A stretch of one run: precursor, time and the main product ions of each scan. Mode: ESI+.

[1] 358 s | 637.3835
Large (over 50%): 133.0860 177.1123
Medium (10 to 50%): 102.0678 124.0807 144.0762 146.0932 155.0989 166.0902 168.1062 188.1027 221.1386
Small (up to 10%): 131.0697 175.0952 178.1160 190.1184 349.1810 393.2096 525.2875

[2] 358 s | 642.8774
Large (over 50%): 133.0862 177.1123
Medium (10 to 50%): 102.0676 124.0804 144.0766 146.0936 155.0988 166.0898 188.1021 221.1375
Small (up to 10%): 117.0911 134.0897 168.1067 175.0957 178.1156 190.1180 210.1153 481.2608

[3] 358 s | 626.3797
Large (over 50%): 133.0860 177.1116 623.0322
Medium (10 to 50%): 102.0679 117.0887 124.0811 144.0763 146.0936 155.0987 166.0896 188.1017 210.1150 221.1380 541.0129 624.0330
Small (up to 10%): 131.0691 134.0896 622.0296

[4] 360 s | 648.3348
Large (over 50%): 133.0745 177.0963
Medium (10 to 50%): 102.0585 124.0692 144.0638 146.0807 155.0847 166.0752 168.0913 188.0866 221.1188
Small (up to 10%): 131.0575 134.0768 178.0991 210.0980 232.1087 265.1431 613.2843

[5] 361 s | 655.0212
Large (over 50%): 133.0604
Medium (10 to 50%): 102.0484 124.0572 144.0489 146.0656 155.0693 177.0783 221.0954
Small (up to 10%): 111.0524 113.0380 117.0693 131.0450 134.0638 166.0580 168.0745 175.0623 178.0808 188.0653

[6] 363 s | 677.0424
Large (over 50%): 133.0631
Medium (10 to 50%): 102.0502 124.0595 144.0522 146.0682 155.0727 166.0608 177.0819 221.1001
Small (up to 10%): 111.0541 117.0713 131.0472 134.0661 168.0784 175.0653 178.0843 188.0697 199.0907

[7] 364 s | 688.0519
Large (over 50%): 133.0641 177.0827
Medium (10 to 50%): 102.0510 124.0602 146.0695 155.0734 221.1013
Small (up to 10%): 117.0716 131.0477 134.0669 144.0526 159.0741 166.0613 168.0786 175.0669 188.0715 199.0923 265.1200

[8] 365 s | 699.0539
Large (over 50%): 133.0642 177.0825
Medium (10 to 50%): 102.0507 124.0601 144.0524 146.0695 155.0726 168.0786 221.1015
Small (up to 10%): 111.0548 117.0711 131.0477 134.0664 166.0621 175.0670 178.0851 188.0712 199.0914

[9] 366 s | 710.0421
Large (over 50%): 133.0606 177.0783
Medium (10 to 50%): 102.0482 124.0566 146.0653 155.0688 221.0955
Small (up to 10%): 117.0688 131.0441 134.0636 144.0488 159.0698 166.0581 168.0744 175.0618 178.0809 188.0659 199.0859

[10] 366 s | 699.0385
Large (over 50%): 133.0605 177.0775
Medium (10 to 50%): 102.0481 124.0569 144.0492 146.0656 155.0691 221.0951
Small (up to 10%): 113.0371 117.0682 131.0446 134.0640 166.0584 168.0745 175.0620 178.0796 188.0660 199.0875

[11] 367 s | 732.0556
Large (over 50%): 133.0616 177.0793
Medium (10 to 50%): 102.0488 124.0576 144.0500 146.0665 155.0701 168.0753 221.0973
Small (up to 10%): 117.0693 131.0451 134.0645 166.0589 175.0628 178.0824 188.0678 199.0880 265.1145

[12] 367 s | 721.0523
Large (over 50%): 133.0615 177.0793
Medium (10 to 50%): 102.0487 124.0579 146.0665 155.0700 221.0973
Small (up to 10%): 111.0525 117.0695 131.0453 134.0645 144.0495 159.0706 166.0580 168.0753 175.0634 178.0824 199.0879

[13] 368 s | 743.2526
Large (over 50%): 133.0958 177.1250
Medium (10 to 50%): 102.0753 124.0895 146.1042 155.1099 221.1538
Small (up to 10%): 113.0676 117.0995 131.0786 134.0988 144.0868 166.1010 168.1190 175.1087 190.1323 199.1391 219.1370

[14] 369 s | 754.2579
Large (over 50%): 133.0956 177.1248
Medium (10 to 50%): 102.0751 124.0896 146.1042 155.1098 221.1540
Small (up to 10%): 113.0679 117.0993 131.0790 134.0993 144.0869 166.1017 168.1184 175.1083 178.1277 188.1164 199.1394

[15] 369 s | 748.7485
Large (over 50%): 133.0954 177.1244
Medium (10 to 50%): 102.0748 124.0895 144.0867 146.1039 155.1103 166.1014 188.1163 221.1534
Small (up to 10%): 117.0992 131.0790 134.0978 168.1188 175.1065 178.1284 199.1382 265.1824

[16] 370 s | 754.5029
Large (over 50%): 133.1384 177.1814
Medium (10 to 50%): 102.1079 124.1296 146.1509 155.1593 175.1645 221.2248
Small (up to 10%): 113.1043 117.1369 131.1210 134.1424 144.1330 159.1638 166.1550 168.1727 178.1850 199.2032

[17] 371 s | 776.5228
Large (over 50%): 133.1385 177.1819
Medium (10 to 50%): 102.1078 124.1295 146.1512 155.1597 168.1726 221.2250
Small (up to 10%): 113.1043 117.1372 131.1210 134.1415 144.1333 166.1549 175.1648 178.1853 190.1941 199.2031

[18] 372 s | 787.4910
Large (over 50%): 133.1313 177.1718
Medium (10 to 50%): 102.1022 124.1225 146.1430 155.1512 168.1631 221.2122
Small (up to 10%): 113.0976 117.1305 131.1138 134.1346 144.1252 166.1463 175.1548 178.1752 190.1838 199.1917

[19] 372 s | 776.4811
Large (over 50%): 133.1309 177.1716
Medium (10 to 50%): 102.1022 124.1227 146.1425 155.1509 168.1627 221.2119
Small (up to 10%): 111.1101 113.0979 117.1298 131.1142 134.1342 144.1251 159.1550 175.1541 178.1744 199.1918

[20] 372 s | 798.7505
Large (over 50%): 133.1308 177.1717
Medium (10 to 50%): 102.1020 124.1225 146.1427 155.1511 168.1630 221.2125
Small (up to 10%): 113.0977 117.1306 131.1136 134.1342 144.1253 166.1459 175.1546 178.1748 199.1916 265.2540

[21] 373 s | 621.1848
Large (over 50%): 102.1021 133.1308
Medium (10 to 50%): 124.1223 146.1425 155.1510 177.1718 540.1885
Small (up to 10%): 111.1094 117.1311 131.1146 134.1345 168.1631 175.1551 221.2115 394.1041 476.1549 478.1492 558.2045

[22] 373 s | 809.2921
Large (over 50%): 133.0950 177.1239
Medium (10 to 50%): 102.0747 124.0889 146.1031 155.1089 221.1522
Small (up to 10%): 113.0671 117.0984 131.0781 134.0980 144.0857 166.1000 168.1178 175.1066 178.1263 199.1380 265.1822

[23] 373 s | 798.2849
Large (over 50%): 133.0947 177.1236
Medium (10 to 50%): 102.0745 124.0886 146.1030 155.1090 168.1178 221.1519
Small (up to 10%): 113.0672 117.0984 131.0783 134.0983 144.0854 159.1121 175.1074 178.1272 190.1317 199.1374

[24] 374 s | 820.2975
Large (over 50%): 133.0949 177.1238
Medium (10 to 50%): 102.0741 124.0890 146.1031 155.1091 168.1174 221.1525
Small (up to 10%): 113.0670 117.0986 131.0786 134.0980 144.0854 166.1007 175.1070 178.1262 190.1313 199.1374

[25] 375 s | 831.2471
Large (over 50%): 133.0854 177.1110
Medium (10 to 50%): 102.0673 124.0802 146.0929 155.0978 168.1054 175.0950 221.1364
Small (up to 10%): 113.0589 117.0900 131.0695 134.0883 144.0760 159.1004 166.0892 190.1186 199.1240

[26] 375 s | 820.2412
Large (over 50%): 133.0853 177.1110
Medium (10 to 50%): 102.0670 124.0798 146.0925 155.0978 168.1057 221.1372
Small (up to 10%): 113.0585 117.0897 131.0692 134.0886 144.0760 159.1009 166.0886 175.0943 178.1146 199.1230

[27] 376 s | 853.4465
Large (over 50%): 133.0753 177.0978
Medium (10 to 50%): 102.0595 124.0707 146.0818 155.0859 168.0923 221.1195
Small (up to 10%): 113.0507 117.0816 131.0592 134.0782 144.0648 166.0762 175.0814 178.1002 190.1044 199.1085

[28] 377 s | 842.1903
Large (over 50%): 133.0752 177.0976
Medium (10 to 50%): 102.0594 124.0704 146.0815 155.0863 168.0929 221.1198
Small (up to 10%): 113.0506 117.0815 131.0595 134.0782 159.0885 175.0817 178.0998 190.1047 199.1086 219.1036

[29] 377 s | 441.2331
Large (over 50%): 124.0720 133.0755 177.0954
Medium (10 to 50%): 102.0585 116.0299 137.0573 139.0191 147.0261 159.1077 161.0592 168.0915 174.0605 176.0512 196.0689 233.0477 240.0893 262.1098 435.1909

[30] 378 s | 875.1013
Large (over 50%): 133.0593 177.0765
Medium (10 to 50%): 102.0469 124.0556 146.0640 155.0676 168.0725 221.0932
Small (up to 10%): 117.0672 131.0435 134.0619 144.0472 159.0692 166.0556 175.0597 188.0655 190.0812 199.0845

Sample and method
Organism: Homo sapiens
Acquired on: maXis
Study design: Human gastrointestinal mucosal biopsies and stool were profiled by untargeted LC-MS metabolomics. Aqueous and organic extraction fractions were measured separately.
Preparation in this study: 2013 protocol into aqueous and organic fractions; UPLC-QTOF MS on a maXis instrument.
Material: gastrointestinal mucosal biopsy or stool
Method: aqueous extract, maXis
Project: Human dataset
Accession: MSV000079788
